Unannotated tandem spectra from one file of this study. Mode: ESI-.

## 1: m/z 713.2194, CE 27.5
65.9984 4
85.0295 6
87.0088 1
93.0345 3
96.9600 1
127.0401 2
131.0376 1
133.0293 1
135.0451 3
160.0402 8
161.0242 3
173.0449 2
175.0274 2
179.0342 2
187.0273 28
188.0343 3
191.0559 100
192.0594 4
219.0172 13
219.0522 5
251.0428 4
297.0884 6
309.0878 26
310.0914 3
327.0982 66
328.1016 6
329.1133 2
341.1137 9
353.0875 20
354.0903 2
359.1245 27
360.1275 3
713.2222 3

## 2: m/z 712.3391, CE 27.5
59.0138 1
61.9883 100
96.9600 1
191.0557 1

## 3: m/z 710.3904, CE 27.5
61.9883 100
125.0242 1

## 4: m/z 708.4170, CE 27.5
61.9883 100
80.9652 1

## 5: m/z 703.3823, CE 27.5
51.9982 12
61.9882 89
78.9587 29
82.9538 27
152.9954 16
171.1014 26
209.1180 30
210.1196 21
233.9667 12
241.1437 67
255.2325 100
256.2360 40
277.2167 18
549.0262 17

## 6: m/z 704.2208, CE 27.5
59.0138 4
61.9883 100
558.1909 1
644.2275 1

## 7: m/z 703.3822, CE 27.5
61.9882 62
63.9049 18
78.9590 36
82.9542 24
96.9603 19
152.9956 27
167.0358 16
171.1028 27
209.1178 43
241.1440 40
255.2320 100
256.2351 43
273.1998 16
306.8860 20
364.6770 19
487.5480 18

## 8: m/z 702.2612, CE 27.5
59.0138 2
61.9883 23
65.0032 1
73.0294 1
85.0296 1
89.0246 1
91.0188 2
93.0345 1
96.9601 3
101.0246 2
109.0295 57
110.0328 2
113.0245 1
123.0452 1
125.0245 1
133.0297 3
134.0371 1
135.0452 19
137.0243 1
153.0193 100
154.0225 4
161.0244 9
167.0348 2
179.0349 10
190.0273 2
191.0555 3
205.0503 1
301.0352 1
639.2652 78
640.2682 15
667.2961 17

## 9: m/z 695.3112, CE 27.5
59.0138 100
61.9883 4
78.9590 7
695.3106 36

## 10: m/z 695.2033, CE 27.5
85.0294 5
87.0087 1
93.0346 3
127.0400 2
135.0451 3
161.0241 2
173.0452 3
179.0348 3
191.0559 100
192.0593 4
353.0872 21
354.0908 2

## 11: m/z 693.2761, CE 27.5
59.0138 4
71.0138 5
73.0294 2
85.0297 2
89.0244 3
89.0397 2
96.9601 13
99.0087 2
101.0246 3
117.0346 7
125.0243 2
132.0217 3
134.0374 100
135.0413 3
149.0608 10
160.0165 12
161.0243 2
173.0452 2
175.0399 14
178.0265 2
191.0559 4
193.0504 94
194.0541 6
221.0823 4
235.0608 10
239.0669 5
240.0667 3
265.0714 19
266.0754 2
325.0925 24
326.0961 2
367.1030 16
397.1136 13
427.1240 15
428.1266 2
693.2728 2

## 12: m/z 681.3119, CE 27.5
59.0137 2
61.9882 2
71.0137 3
73.0293 1
85.0295 2
89.0394 1
96.9601 2
101.0243 2
113.0242 1
117.0345 4
121.0299 1
132.0215 2
134.0373 79
135.0414 2
149.0607 6
160.0165 9
161.0247 1
173.0452 1
175.0398 9
179.0352 1
191.0558 4
193.0503 100
194.0537 5

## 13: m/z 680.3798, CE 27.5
61.9883 100

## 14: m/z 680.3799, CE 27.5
61.9883 100

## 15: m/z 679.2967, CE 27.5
59.0137 1
71.0137 1
85.0295 2
89.0395 1
96.9601 2
117.0346 5
132.0217 2
134.0373 81
135.0400 3
149.0607 6
160.0165 8
175.0400 8
191.0562 3
193.0504 100
194.0538 6
679.2963 12

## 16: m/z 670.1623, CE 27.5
59.0138 5
61.9883 46
71.0138 4
85.0296 2
89.0246 3
91.0189 2
93.0345 4
96.9601 4
107.0502 2
117.0341 2
121.0294 2
125.0247 4
133.0294 17
134.0376 7
135.0452 100
136.0483 4
137.0240 5
151.0399 13
161.0243 51
162.0275 4
167.0347 1
177.0191 1
179.0348 65
180.0387 2
191.0560 7
221.0449 3
283.0244 12
301.0351 2
353.0875 11
403.0657 2
421.0760 1
455.1190 94
456.1222 11
575.1407 2
607.1663 26
608.1694 5

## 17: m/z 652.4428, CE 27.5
61.9883 100

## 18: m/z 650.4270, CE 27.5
61.9883 100
70.0950 1

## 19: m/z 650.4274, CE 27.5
61.9883 100
78.9590 1
255.2333 1

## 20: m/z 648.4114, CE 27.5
61.9883 100

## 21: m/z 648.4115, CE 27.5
61.9883 100

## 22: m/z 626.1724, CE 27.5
59.0137 2
61.9883 33
71.0139 4
73.0295 2
79.9572 2
83.0140 1
85.0295 3
93.0345 1
95.9523 1
96.9601 14
101.0244 4
107.0501 1
109.0296 1
113.0244 1
133.0296 14
134.0375 5
135.0452 89
136.0485 2
137.0246 1
161.0243 49
161.0459 2
162.0274 2
173.0453 2
179.0348 53
180.0379 2
191.0558 8
231.0692 1
239.0667 14
240.0654 3
259.0241 1
399.1850 3
435.1059 1
563.1765 100
564.1791 11

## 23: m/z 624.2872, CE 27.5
61.9883 100
96.9602 1

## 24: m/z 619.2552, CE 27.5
311.2223 1
401.1408 2
415.1560 3
416.1637 12
429.1706 1
430.1793 2
431.1888 1
444.1549 1
458.1761 1
459.1821 100
460.1864 12
473.1974 15
474.2052 7
487.1739 1
501.1930 1
503.1713 3
517.1889 1
518.1149 1
518.1953 44
519.1975 5
532.2097 7
533.2186 86
534.2220 13
587.2297 6
588.2327 1
619.2553 84

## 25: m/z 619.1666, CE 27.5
70.0857 2
78.9591 2
79.9573 3
93.0346 7
96.9601 100
98.9558 5
119.0503 4
135.0454 8
143.0503 9
145.0289 2
150.0321 3
161.0242 3
163.0401 3
179.0351 7
191.0355 2
191.0561 6
229.0504 2
267.0716 2
308.0680 2
309.0754 2
321.0773 4
322.0847 7
323.0921 8
337.0714 2
349.0703 3
351.0871 7
361.0718 2
379.0821 35
380.0853 3
391.0820 4
409.0927 19
421.0919 3
455.1915 3
499.1238 10
529.1339 2
619.1663 98

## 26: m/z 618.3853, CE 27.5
61.9883 100

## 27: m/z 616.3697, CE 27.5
61.9883 100
197.1179 2
255.2326 3
553.3740 6

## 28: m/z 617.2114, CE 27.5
78.9589 2
79.9573 2
96.9601 100

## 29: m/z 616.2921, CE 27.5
78.9590 1
79.9572 3
96.9600 100

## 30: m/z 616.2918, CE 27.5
61.9883 1
78.9590 1
79.9573 3
96.9600 100

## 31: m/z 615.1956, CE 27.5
78.9590 2
79.9573 3
96.9601 100
191.0559 1

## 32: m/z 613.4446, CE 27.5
50.9335 1
59.0137 1
61.9881 2
69.0347 1
78.9590 2
95.0498 1
96.9601 2
99.1112 1
104.0941 1
116.8438 1
125.0971 2
150.0316 2
171.1026 44
172.1060 1
207.1014 1
211.0562 1
227.8779 1
249.2226 2
271.7344 1
277.2170 52
278.1130 1
278.2209 3
295.2276 94
296.2307 5
311.2205 1
317.2093 37
318.2129 2
361.2018 7
469.3446 1
546.2262 1
613.4437 100

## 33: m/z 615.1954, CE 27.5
78.9589 3
79.9574 3
96.9601 100
247.0641 1

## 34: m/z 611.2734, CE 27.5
78.9591 4
79.9573 3
96.9601 100

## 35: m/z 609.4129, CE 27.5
61.9882 3
95.0502 33
150.0304 1
179.1444 1
191.0554 2
195.1390 9
223.1336 7
246.1234 13
249.2207 1
256.1309 1
275.2017 4
278.1132 62
279.1144 2
293.2120 100
294.2151 5
315.1935 33
316.1962 1
319.8167 1
572.3207 4
609.4154 19

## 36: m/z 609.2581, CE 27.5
57.0344 1
59.0136 2
61.9883 18
63.9623 1
71.0138 7
73.0295 1
78.9589 1
78.9859 5
79.9574 13
80.9651 62
85.0295 3
87.0087 2
88.9880 2
93.0343 1
94.9808 12
96.9600 2
97.0294 2
101.0242 2
106.9810 2
122.9757 3
125.0242 2
134.9754 4
136.9909 1
148.9911 5
152.9856 4
164.9862 12
191.0553 1
206.9960 2
224.9865 1
225.0073 14
293.2118 4
299.0434 2
517.3161 1
523.1850 7
591.2448 1
609.2582 100

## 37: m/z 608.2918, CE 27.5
61.9883 100
137.0241 1
165.0193 1
191.0558 1

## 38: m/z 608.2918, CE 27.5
61.9883 100
137.0241 1
165.0193 1
191.0558 1

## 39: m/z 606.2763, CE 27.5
61.9883 100

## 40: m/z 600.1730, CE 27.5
59.0136 1
61.9883 3
74.0247 1
93.0346 2
96.9600 3
108.0216 58
109.0166 2
109.0248 1
128.0352 3
135.0452 1
137.0236 1
143.0462 3
150.0563 2
161.0242 1
171.1024 2
173.0449 1
173.0605 2
191.0555 4
200.0467 1
201.0555 100
202.0592 4
209.1182 2
217.0134 1
231.0695 1
254.0773 1
272.0887 1
273.0911 1
306.0760 2
307.0795 2
308.0730 3
352.1184 10

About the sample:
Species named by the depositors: Coffea arabica
Acquired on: Q Exactive
Project: Reference metabolome of Coffea arabica, several tissues, redundant spectra removed
